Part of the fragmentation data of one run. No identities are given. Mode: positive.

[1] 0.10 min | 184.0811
59.0636  8; 82.9996  100; 84.0837  7; 101.0093  50; 101.9528  13; 111.0061  56; 124.0237  75; 124.0370  17; 125.0236  11; 143.0551  78

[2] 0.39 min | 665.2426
315.0959  21; 315.1322  41; 333.1071  17; 482.9277  14; 511.1954  13; 529.2126  15; 566.9297  17; 629.2202  22; 647.2380  34; 665.2501  100

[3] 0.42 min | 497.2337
136.9404  62; 218.9431  37; 234.9159  27; 300.9458  18; 316.9197  65; 332.8945  12; 398.9252  18; 414.9000  5; 497.2358  100

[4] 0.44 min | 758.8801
136.9583  28; 176.8757  55; 300.9409  57; 316.9160  28; 480.9243  56; 496.8999  78; 562.9249  24; 578.9117  55; 660.8929  36; 758.8693  100

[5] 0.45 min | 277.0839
96.9413  1; 112.8941  11; 157.0479  1; 160.9006  18; 176.8736  1; 277.0839  100

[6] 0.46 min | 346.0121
112.0987  19; 113.1090  17; 115.1199  17; 172.9935  19; 194.0303  20; 240.0301  19; 243.0098  42; 258.0311  35; 284.0171  49; 302.0268  100

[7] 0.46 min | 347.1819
113.1058  2; 115.1277  4; 156.9931  2; 173.9898  3; 187.0497  3; 213.0342  3; 289.1203  6; 303.0235  17; 329.2090  5; 347.1814  100

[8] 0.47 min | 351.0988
217.0118  10; 351.0978  100

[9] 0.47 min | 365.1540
195.0333  21; 263.0746  7; 348.2293  100; 365.1551  86

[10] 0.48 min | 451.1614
175.0156  18; 331.1306  67; 339.0279  7; 377.0948  4; 395.0984  62; 433.1425  8; 433.1674  12; 451.1649  100

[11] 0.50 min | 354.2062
59.0543  12; 59.0635  19; 117.0914  5; 203.1285  22; 251.0094  100; 319.2275  36; 337.2204  9; 337.2360  46

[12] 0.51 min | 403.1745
91.0563  13; 119.0500  100; 195.0388  12; 247.0025  13; 267.1210  30; 267.1371  9; 283.1125  49; 283.1338  19; 384.9633  22; 385.1588  52

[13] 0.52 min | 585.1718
116.9731  3; 195.0343  6; 298.1249  12; 299.1405  16; 381.0811  24; 423.0914  16; 463.2129  7; 567.1694  8; 568.1451  9; 585.1747  100

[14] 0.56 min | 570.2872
116.9687  14; 195.0363  100; 570.2889  66

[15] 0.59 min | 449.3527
74.0985  8; 195.0430  10; 292.1979  9; 302.1867  28; 337.0308  6; 376.2639  100; 389.1476  6; 393.0866  15; 431.2454  15; 431.3227  12

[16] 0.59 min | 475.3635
100.1134  10; 195.0365  3; 302.1848  3; 376.2602  72; 414.2130  3; 415.2095  22; 475.3628  100

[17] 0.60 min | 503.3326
116.9664  7; 127.0855  3; 195.0361  21; 253.0960  3; 309.1751  8; 373.2463  8; 421.3878  4; 424.9904  7; 485.2986  6; 503.3340  100

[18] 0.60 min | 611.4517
195.0387  3; 219.1738  34; 376.2579  53; 611.4521  100

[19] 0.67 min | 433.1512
119.0844  10; 120.0888  4; 195.0341  4; 244.9959  5; 256.9649  6; 372.9427  5; 377.0836  16; 388.1987  9; 416.2140  23; 433.1506  100

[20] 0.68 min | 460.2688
111.0450  6; 119.0868  61; 133.0660  4; 135.0824  19; 387.2003  4; 397.1982  16; 415.2094  86; 443.2448  8; 460.2644  100

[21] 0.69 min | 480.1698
116.9669  17; 134.9752  5; 195.0369  100; 201.0544  7; 286.1426  9; 407.1034  29; 463.1630  42; 463.1868  7

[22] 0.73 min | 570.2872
116.9689  13; 195.0366  100; 570.2873  83

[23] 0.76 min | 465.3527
195.0357  27; 354.1844  13; 392.1151  15; 401.3452  14; 411.3185  12; 429.3362  35; 447.3458  28; 448.1660  15; 448.2068  100; 465.3464  35

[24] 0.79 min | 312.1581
112.0786  9; 118.0878  100; 141.0713  32; 169.0652  32; 197.0598  13; 199.0779  8; 217.1956  9; 227.0717  44; 277.2156  9; 312.1602  61

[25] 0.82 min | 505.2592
59.0640  4; 195.0358  6; 339.9695  3; 384.9678  7; 444.9875  5; 445.1898  4; 447.1982  10; 463.9003  3; 487.3356  2; 505.2571  100

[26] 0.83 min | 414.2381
83.0542  5; 294.0056  6; 313.1230  10; 369.1863  21; 396.2370  9; 414.2376  100

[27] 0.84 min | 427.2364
59.0634  35; 232.9943  25; 367.1496  3; 427.2372  100

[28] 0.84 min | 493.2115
147.0193  5; 175.0160  13; 331.1291  44; 339.0463  6; 377.0975  19; 387.1902  19; 395.1003  39; 433.1521  21; 451.1636  100; 493.2084  62

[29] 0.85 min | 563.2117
116.9680  17; 134.9790  6; 195.0352  100; 369.0333  7; 371.0531  20; 522.2219  5

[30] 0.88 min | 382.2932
133.0984  13; 195.0394  20; 231.1774  38; 301.2533  35; 319.2639  32; 329.2398  20; 347.2542  51; 365.2716  62; 365.2877  28; 382.2925  100

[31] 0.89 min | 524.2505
331.1317  14; 377.0933  6; 387.1949  10; 395.1018  17; 433.1516  9; 451.1641  100; 507.2238  7; 524.2526  10

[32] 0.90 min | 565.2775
59.0637  4; 195.0356  25; 310.9952  5; 329.0071  12; 371.0544  100; 509.2197  9; 565.2789  49

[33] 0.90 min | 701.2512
116.9675  5; 195.0356  63; 451.1655  6; 645.1967  16; 701.2576  100

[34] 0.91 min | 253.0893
59.0644  40; 116.9685  86; 134.9790  7; 195.0358  100; 253.0884  11

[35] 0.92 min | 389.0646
116.9687  39; 134.9784  5; 195.0359  100; 371.0547  16; 389.0638  6

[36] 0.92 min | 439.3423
150.0305  15; 195.0344  33; 227.1785  18; 265.2160  13; 385.3063  55; 385.3368  16; 403.1589  24; 403.3189  16; 421.3300  92; 439.3402  100

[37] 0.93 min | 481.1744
112.9966  9; 165.0345  3; 175.0169  4; 181.0253  5; 195.0442  22; 313.1255  6; 425.1134  66; 481.1739  100

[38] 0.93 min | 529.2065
409.1725  37; 473.1465  100; 473.1814  8; 529.2067  43

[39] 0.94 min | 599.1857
116.9702  15; 195.0363  100; 599.1842  43

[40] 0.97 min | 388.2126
175.0139  10; 194.0494  12; 195.0383  9; 231.0838  15; 259.0746  13; 315.1351  88; 370.0406  42; 371.1950  100; 371.2172  6; 388.2117  82

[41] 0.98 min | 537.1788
116.9679  19; 195.0355  100; 281.0505  4; 371.0532  10; 537.1794  17

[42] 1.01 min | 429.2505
59.0650  19; 59.0744  4; 195.0354  12; 235.0560  4; 235.0685  29; 310.9914  5; 329.0033  8; 371.0601  73; 371.0807  34; 429.2454  100

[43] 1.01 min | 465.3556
59.0626  17; 195.0334  14; 279.2310  23; 293.0354  13; 349.1035  41; 361.2510  15; 405.1617  51; 429.3420  51; 447.3462  43; 465.3610  100

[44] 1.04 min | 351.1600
193.0635  60; 202.0732  5; 221.0995  5; 231.0818  16; 233.0583  27; 233.0958  7; 259.0741  22; 276.2024  8; 277.0865  100; 277.1140  13

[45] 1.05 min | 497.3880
185.0735  84; 413.9372  63; 419.1928  32; 435.1543  32; 437.0404  97; 444.3538  98; 461.3311  100

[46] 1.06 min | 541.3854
336.2610  4; 425.1056  4; 425.1183  5; 481.1715  23; 481.1930  4; 481.2240  4; 481.3301  4; 482.2346  19; 523.3564  8; 541.3817  100

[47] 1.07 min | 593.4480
59.0657  5; 195.0375  31; 399.2278  27; 489.2048  10; 513.3989  10; 515.2495  7; 533.2444  10; 533.2924  65; 575.3807  11; 593.4562  100

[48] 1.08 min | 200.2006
54.9892  7; 98.9772  100; 140.0036  16; 158.9986  5; 159.0319  9; 200.2006  29

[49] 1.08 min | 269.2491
67.0639  25; 69.0743  25; 123.1179  56; 137.1297  54; 139.0390  24; 209.1200  92; 213.1140  30; 251.1259  32; 251.2025  44; 269.2467  100

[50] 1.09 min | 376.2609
57.0755  2; 233.9884  9; 256.9676  16; 292.2030  7; 293.1852  7; 341.2696  19; 376.2601  100

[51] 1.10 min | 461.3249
116.9681  18; 195.0356  100; 461.3209  6

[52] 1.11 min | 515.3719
195.0502  2; 217.0171  17; 237.0846  24; 321.2382  16; 321.2569  9; 437.2718  17; 454.1701  2; 515.3719  100

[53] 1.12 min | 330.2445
91.0564  60; 95.0869  30; 149.0282  41; 193.1994  40; 205.0853  29; 289.1502  42; 289.1719  35; 313.1412  36; 313.2234  100; 330.2417  80

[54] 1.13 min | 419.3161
149.0220  34; 163.0778  18; 195.0372  33; 262.0508  15; 337.2023  100; 338.2261  17; 359.2997  27; 378.1272  18; 378.1807  27; 419.3124  83

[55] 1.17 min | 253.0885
59.0641  44; 116.9686  77; 134.9785  6; 195.0363  100; 253.0907  13

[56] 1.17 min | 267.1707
80.9752  6; 98.9857  100; 155.0470  23; 211.1086  26; 267.1714  29

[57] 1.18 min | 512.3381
104.1070  4; 116.9673  11; 125.0024  3; 184.0714  17; 195.0385  4; 494.3239  16; 512.3336  100

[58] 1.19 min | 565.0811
116.9685  5; 195.0353  31; 310.9958  6; 329.0073  14; 371.0539  100; 565.0855  11

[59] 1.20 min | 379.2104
57.0815  13; 149.0246  100; 172.9447  9; 196.9440  10; 214.9519  15; 249.0726  20; 256.9646  11; 257.0091  23; 300.9919  16; 379.2051  21

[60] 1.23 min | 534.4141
184.0743  30; 367.2629  23; 401.2662  18; 403.2861  15; 463.3558  16; 475.2500  52; 481.3655  14; 499.3776  100; 517.3940  35; 534.4149  34

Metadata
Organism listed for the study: Homo sapiens/Rattus norvegicus
Run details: method: QTOF positive mode
Study: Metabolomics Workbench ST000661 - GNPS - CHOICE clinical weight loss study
